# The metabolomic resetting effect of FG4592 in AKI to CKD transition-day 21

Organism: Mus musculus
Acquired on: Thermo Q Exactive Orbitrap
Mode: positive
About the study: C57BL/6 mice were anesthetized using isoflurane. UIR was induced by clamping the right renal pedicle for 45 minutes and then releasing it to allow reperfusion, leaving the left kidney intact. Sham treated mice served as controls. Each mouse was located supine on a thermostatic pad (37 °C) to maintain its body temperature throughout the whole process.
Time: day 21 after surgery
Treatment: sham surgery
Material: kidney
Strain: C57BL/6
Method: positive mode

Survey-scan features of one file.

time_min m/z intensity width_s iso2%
4.63 160.0 8.9e5 9 -
4.63 190.0 5.0e5 23 -
4.63 237.2 4.9e5 10 -
4.63 99.1 4.3e5 9 -
4.63 137.1 3.8e5 15 -
4.63 99.0 3.0e5 29 -
4.63 125.1 2.9e5 18 -
4.63 117.1 2.2e5 16 -
4.63 317.1 2.2e5 109 -
4.66 171.1 2.4e6 7 -
4.66 160.0 8.7e5 19 18
4.66 114.1 6.0e5 16 -
4.66 153.0 5.8e5 33 -
4.66 158.1 5.8e5 27 -
4.66 187.1 3.3e5 13 -
4.66 121.1 3.0e5 15 -
4.68 127.0 1.9e6 18 -
4.68 123.1 1.9e6 15 -
4.68 137.1 4.4e5 6 -
4.70 217.2 5.3e5 18 -
4.70 206.1 4.0e5 18 -
4.70 139.1 3.1e5 6 -
4.70 98.1 3.0e5 7 -
4.70 221.2 2.8e5 73 -
4.73 127.0 1.8e6 6 -
4.73 136.1 1.4e6 23 -
4.73 160.1 4.5e5 21 -
4.73 120.1 2.9e5 45 -
4.73 168.1 2.4e5 20 -
4.75 143.0 9.7e5 122 -
4.75 455.1 3.2e5 10 -
4.75 115.1 2.7e5 13 -
4.75 179.1 2.5e5 24 -
4.78 145.0 2.2e6 14 -
4.78 183.0 1.1e6 8 -
4.80 362.1 8.1e5 6 -
4.80 237.2 4.6e5 9 -
4.80 166.1 4.2e5 8 -
4.83 126.1 8.5e5 8 -
4.83 115.0 5.3e5 25 -
4.83 153.1 3.6e5 37 -
4.83 235.1 3.2e5 8 -
4.83 182.1 3.0e5 22 -
4.85 145.1 2.4e6 6 -
4.85 171.1 2.2e6 8 -
4.85 127.0 2.2e6 17 -
4.85 102.1 2.1e6 15 -
4.85 159.0 2.0e6 158 -
4.85 224.1 1.3e6 30 -
4.85 166.1 5.7e5 33 -
4.85 138.1 5.6e5 30 -
4.85 218.1 5.1e5 8 -
4.85 146.1 5.1e5 11 -
4.85 131.1 3.9e5 60 -
4.85 249.1 3.8e5 60 -
4.85 167.0 2.6e5 79 -
4.85 162.1 2.4e5 25 -
4.85 167.1 2.3e5 8 -
4.85 117.1 2.2e5 45 -
4.88 128.1 1.3e6 8 -
4.88 144.1 1.1e6 42 -
4.88 246.1 6.8e5 8 -
4.88 153.1 6.2e5 14 -
4.88 137.1 4.3e5 21 -
4.88 88.0 4.0e5 14 -
4.88 221.1 2.6e5 12 -
4.88 100.1 2.1e5 9 -
4.91 123.1 1.7e6 9 -
4.93 194.1 9.6e5 9 -
4.93 168.1 2.5e5 25 -
4.93 322.1 2.5e5 11 -
4.93 112.1 2.3e5 77 -
4.95 264.1 2.5e6 16 -
4.95 202.1 1.8e6 11 -
4.95 126.1 8.9e5 25 -
4.95 107.1 5.4e5 17 27
4.95 158.1 4.9e5 33 -
4.95 146.1 3.9e5 81 -
4.95 160.1 3.9e5 21 -
4.95 182.1 2.6e5 14 -
4.95 125.1 2.5e5 38 -
4.95 200.2 2.2e5 16 -
4.98 171.1 2.4e6 13 -
4.98 217.2 1.3e6 8 -
4.98 124.0 1.0e6 6 -
4.98 138.1 7.6e5 11 -
4.98 151.1 4.6e5 6 -
4.98 237.2 4.2e5 13 -
4.98 98.1 3.2e5 81 -
4.98 121.1 2.3e5 12 -
4.98 127.1 2.2e5 28 -
4.98 179.1 2.1e5 16 -
4.98 185.1 2.1e5 21 -
5.00 269.1 2.4e6 11 -
5.00 123.1 1.6e6 10 -
5.00 287.2 9.0e5 8 -
5.00 136.1 6.6e5 37 -
5.00 166.1 4.2e5 8 -
5.00 201.0 3.0e5 12 -
5.00 378.1 2.7e5 6 -
5.00 290.1 2.0e5 16 -
5.03 84.1 3.9e6 10 -
5.03 145.0 2.0e6 21 -
5.03 144.1 9.5e5 6 -
5.03 156.0 9.3e5 24 -
5.03 276.1 5.8e5 6 -
5.06 205.1 2.4e6 9 4
5.06 113.0 1.3e6 6 -
5.06 128.1 1.2e6 33 -
5.06 538.2 1.0e6 6 -
5.06 138.0 9.9e5 6 -
5.06 291.1 7.8e5 7 -
5.06 133.1 3.1e5 9 -
5.06 314.1 2.3e5 7 -
5.08 152.1 2.1e6 6 15
5.08 145.0 1.7e6 7 -
5.08 224.1 1.1e6 22 -
5.08 129.1 4.6e5 87 -
5.08 235.1 4.4e5 13 -
5.08 99.1 3.6e5 33 -
5.08 218.2 3.2e5 10 -
5.08 229.2 2.8e5 10 -
5.08 82.1 2.7e5 13 -
5.10 144.1 1.1e6 57 -
5.10 114.1 6.3e5 21 -
5.10 169.1 3.1e5 51 -
5.10 120.1 2.8e5 10 -
5.10 152.1 2.6e5 6 -
5.10 162.1 2.1e5 19 -
5.13 127.0 1.8e6 28 -
5.13 153.0 1.7e6 12 17
5.13 123.1 1.7e6 15 -
5.13 158.1 4.4e5 15 -
5.13 187.1 3.8e5 28 -
5.13 195.1 2.5e5 13 -
5.15 102.1 1.1e6 8 -
5.15 107.1 4.0e5 8 -
5.15 237.2 3.9e5 10 -
5.15 260.1 3.3e5 5 -
5.15 139.0 3.2e5 33 -
5.15 184.1 2.2e5 9 -
5.18 171.1 2.3e6 14 -
5.18 102.1 1.9e6 15 -
5.18 129.1 1.1e6 15 -
5.18 160.0 5.7e5 7 -
5.18 119.1 4.5e5 24 -
5.18 140.1 4.2e5 15 -
5.18 100.0 3.7e5 6 -
5.18 137.1 3.5e5 16 -
5.18 206.1 3.2e5 7 -
5.18 200.2 2.3e5 21 -
5.18 179.1 2.1e5 11 -
5.18 127.1 2.0e5 7 -
5.20 120.1 3.1e5 48 -
5.20 99.0 2.4e5 36 -
5.20 246.2 2.0e5 7 -
5.23 101.1 1.8e6 7 -
5.23 113.0 1.5e6 69 -
5.23 287.2 1.1e6 9 -
5.23 190.1 6.3e5 9 -
5.23 152.1 4.0e5 7 -
5.23 169.1 3.1e5 18 -
5.23 140.1 3.0e5 9 -
5.25 183.0 1.2e6 6 -
5.25 144.1 1.1e6 9 -
5.25 156.0 1.0e6 19 -
5.25 114.1 6.7e5 11 -
5.25 166.1 5.4e5 30 -
5.25 107.1 5.1e5 19 -
5.25 160.1 4.4e5 34 -
5.25 131.1 4.0e5 6 -
5.25 160.0 3.8e5 24 -
5.25 140.0 3.1e5 14 -
5.25 221.2 3.0e5 21 -
5.25 171.1 2.1e5 31 -
5.28 285.1 2.6e6 6 -
5.28 145.1 1.4e6 6 -
5.28 123.1 1.4e6 8 -
5.28 190.0 8.0e5 32 -
5.28 136.1 7.1e5 14 -
5.28 388.2 4.6e5 6 -
5.28 166.1 4.4e5 6 -
5.28 237.2 3.6e5 8 -
5.30 194.1 3.5e6 21 4
5.30 298.1 1.4e6 6 -
5.30 129.1 8.9e5 6 -
5.30 182.1 3.4e5 26 -
5.30 140.1 3.2e5 8 -
5.30 168.1 2.1e5 10 -
5.33 262.2 1.9e6 8 -
5.33 123.1 1.6e6 12 -
5.33 166.1 7.7e5 6 -
5.33 290.1 6.6e5 8 -
5.33 114.1 5.7e5 27 -
5.33 88.1 4.6e5 58 -
5.33 187.1 2.8e5 9 -
5.33 163.0 2.1e5 12 -
5.35 137.0 3.7e6 18 4
5.35 123.1 1.4e6 8 -
5.35 115.0 5.3e5 28 -
5.35 107.1 4.5e5 8 -
5.35 248.1 3.8e5 9 -
5.35 322.1 3.3e5 11 -
5.38 205.1 2.3e6 8 -
5.38 102.1 1.9e6 9 -
5.38 308.1 8.8e5 17 -
5.38 235.1 7.7e5 8 -
5.38 90.5 3.7e5 151 -
5.38 137.1 2.9e5 15 -
5.38 100.1 2.5e5 17 -
5.38 117.1 2.0e5 13 -
5.40 123.1 1.6e6 8 -
5.40 144.1 1.1e6 30 -
5.40 129.1 8.1e5 7 -
5.40 114.1 5.4e5 43 -
5.40 245.1 5.2e5 12 -
5.40 274.2 3.1e5 9 -
5.40 179.1 2.5e5 39 -
5.40 153.1 2.2e5 8 -
5.40 168.1 2.2e5 8 -
5.43 205.1 2.6e6 16 -
5.43 194.1 2.5e6 12 5
5.43 153.0 2.3e6 5 -
5.43 224.1 8.6e5 8 -
5.43 245.2 6.2e5 12 -
5.43 140.0 3.0e5 88 -
5.45 127.0 1.7e6 40 -
5.45 114.1 7.3e5 10 -
5.45 158.1 4.1e5 27 -
5.45 120.1 3.2e5 19 -
5.45 271.1 2.8e5 10 -
5.45 152.1 2.3e5 15 -
5.45 229.2 2.1e5 6 -
5.48 199.2 1.4e6 12 -
5.48 151.1 7.4e5 14 -
5.48 298.1 7.3e5 6 -
5.48 107.1 4.6e5 12 -
5.48 310.2 4.3e5 16 -
5.48 133.1 3.1e5 12 -
5.48 180.1 2.5e5 10 -
5.48 185.1 2.5e5 32 -
5.50 285.1 2.7e6 7 -
5.50 171.1 2.2e6 13 -
5.50 153.0 1.8e6 9 -
5.50 123.1 1.6e6 24 -
5.50 166.1 9.6e5 6 21
5.50 156.0 9.5e5 24 -
5.50 217.2 8.4e5 19 11
5.50 208.1 3.2e5 18 -
5.50 153.1 2.5e5 7 -
5.53 98.5 1.2e6 58 -
5.53 177.1 1.1e6 6 -
5.53 287.2 1.0e6 4 -
5.53 237.2 4.0e5 19 -
5.53 282.1 4.0e5 6 -
5.53 190.1 3.1e5 9 -
5.53 125.1 2.5e5 31 -
5.53 126.0 2.2e5 28 -
5.55 194.1 2.2e6 21 -
5.55 297.0 1.7e6 8 -
5.55 326.2 4.9e5 6 -
5.55 140.1 3.2e5 24 -
5.55 99.5 3.0e5 48 -
5.55 152.1 2.9e5 22 -
5.55 187.1 2.9e5 10 -
5.55 173.0 2.7e5 95 -
5.55 164.1 2.1e5 22 -
5.58 199.2 1.4e6 8 -
5.58 264.1 2.2e5 8 -
5.60 137.0 3.1e6 6 -
5.60 247.1 2.2e6 9 -
5.60 177.1 5.4e5 9 -
5.60 263.1 4.3e5 9 -
5.60 232.1 4.0e5 21 -
5.60 133.1 2.6e5 6 -
5.63 151.1 7.9e5 21 -
5.63 158.1 4.8e5 22 -
5.63 251.1 2.5e5 9 -
5.63 272.2 2.1e5 6 -
5.65 171.1 2.1e6 15 -
5.65 298.1 9.8e5 6 -
5.65 210.1 8.7e5 6 -
5.65 136.1 8.7e5 27 -
5.65 166.1 6.6e5 9 -
5.65 114.1 6.0e5 19 -
5.65 166.1 5.5e5 8 -
5.65 274.2 2.8e5 10 -
5.65 137.1 2.8e5 18 -
5.68 279.1 2.1e6 6 -
5.68 367.1 9.9e5 9 -
5.70 250.1 3.4e6 9 -
5.70 128.1 1.1e6 4 -
5.70 262.1 7.1e5 7 -
5.70 222.1 6.3e5 22 -
5.70 209.1 3.6e5 12 -
5.70 211.1 2.4e5 12 -
5.70 192.1 2.3e5 24 -
5.70 182.1 2.2e5 9 -
5.72 137.0 2.7e6 10 -
5.72 101.1 1.6e6 12 -
5.72 144.1 1.2e6 9 -
5.72 166.1 1.1e6 6 -
5.72 129.1 4.4e5 25 -
5.72 206.1 3.8e5 9 -
5.72 221.2 2.9e5 6 -
5.72 154.1 2.7e5 71 -
5.72 112.0 2.5e5 80 -
5.72 278.1 2.3e5 12 -
5.72 204.1 2.1e5 27 -
5.75 118.1 3.0e6 9 -
5.75 207.1 1.4e6 6 -
5.75 120.1 1.3e6 5 -
5.75 120.1 9.9e5 5 -
5.75 126.1 8.6e5 304 -
5.75 221.1 5.7e5 28 -
5.75 148.1 4.0e5 7 -
5.75 237.1 3.4e5 10 -
5.75 174.1 3.3e5 70 -
5.75 139.1 3.0e5 22 -
5.75 163.1 2.8e5 6 -
5.75 153.1 2.7e5 18 -
5.75 163.0 2.7e5 25 -
5.75 141.1 2.3e5 42 -
5.77 103.1 4.0e6 9 -
5.77 328.1 2.7e6 9 -
5.77 444.2 2.7e6 7 -
5.77 102.1 2.1e6 8 -
5.77 120.1 1.8e6 6 -
5.77 167.1 1.7e6 6 -
5.77 199.2 1.6e6 26 -
5.77 144.1 1.5e6 6 -
5.77 190.1 1.3e6 6 17
5.77 224.1 1.0e6 18 -
5.77 310.1 9.2e5 8 -
5.77 107.0 8.8e5 6 -
5.77 130.1 8.4e5 6 -
5.77 93.1 8.4e5 8 -
5.77 259.1 8.1e5 8 -
5.77 136.1 7.6e5 6 -
5.77 122.1 7.5e5 7 -
5.77 163.1 6.7e5 9 -
5.77 361.1 6.5e5 6 -
5.77 148.1 5.6e5 6 -
5.77 119.1 4.5e5 48 -
5.77 169.1 3.7e5 5 -
5.77 252.1 3.2e5 6 -
5.77 190.1 2.9e5 10 -
5.77 303.1 2.9e5 12 -
5.77 188.1 2.8e5 10 -
5.77 266.0 2.5e5 7 -
5.80 131.0 3.2e6 5 -
5.80 205.1 2.5e6 15 -
5.80 103.1 2.3e6 8 -
5.80 150.0 2.2e6 117 -
5.80 127.0 1.5e6 28 -
5.80 128.1 1.3e6 9 -
5.80 207.1 1.1e6 9 -
5.80 104.1 1.1e6 6 -
5.80 172.1 9.4e5 6 -
5.80 262.2 5.6e5 9 -
5.80 107.1 5.4e5 32 -
5.80 121.1 4.8e5 12 -
5.80 187.1 4.2e5 15 -
5.80 91.1 4.2e5 6 -
5.80 354.1 4.0e5 6 -
5.80 373.5 3.3e5 6 -
5.80 289.1 2.9e5 8 -
5.80 154.1 2.5e5 9 -
5.80 409.1 2.5e5 11 -
5.80 222.1 2.4e5 9 -
5.83 267.1 2.7e6 6 -
5.83 116.1 1.0e6 6 -
5.83 129.1 8.8e5 10 -
5.83 120.0 8.0e5 9 -
5.83 208.1 5.4e5 10 -
5.83 130.1 5.1e5 9 -
5.83 228.1 4.4e5 6 -
5.83 392.3 2.7e5 483 -
5.85 290.2 1.4e6 6 -
5.85 240.1 1.3e6 8 -
5.85 398.1 1.2e6 8 -
5.85 116.1 1.1e6 8 -
5.85 111.1 1.1e6 14 -
5.85 156.0 7.8e5 12 -
5.85 172.1 7.8e5 9 -
5.85 224.1 7.5e5 6 -
5.85 114.1 4.1e5 12 -
5.88 102.1 1.9e6 9 -
5.88 101.1 1.8e6 5 7
5.88 123.1 1.5e6 27 -
5.88 145.0 1.3e6 59 -
5.88 311.1 6.5e5 9 -
5.88 128.1 3.3e5 5 -
5.88 154.0 2.9e5 57 -
5.88 249.1 2.5e5 5 -
5.88 120.1 2.2e5 33 -
5.88 117.1 2.1e5 6 -
5.88 229.1 2.0e5 9 -
5.90 146.1 1.5e6 8 -
5.90 128.1 1.2e6 18 -
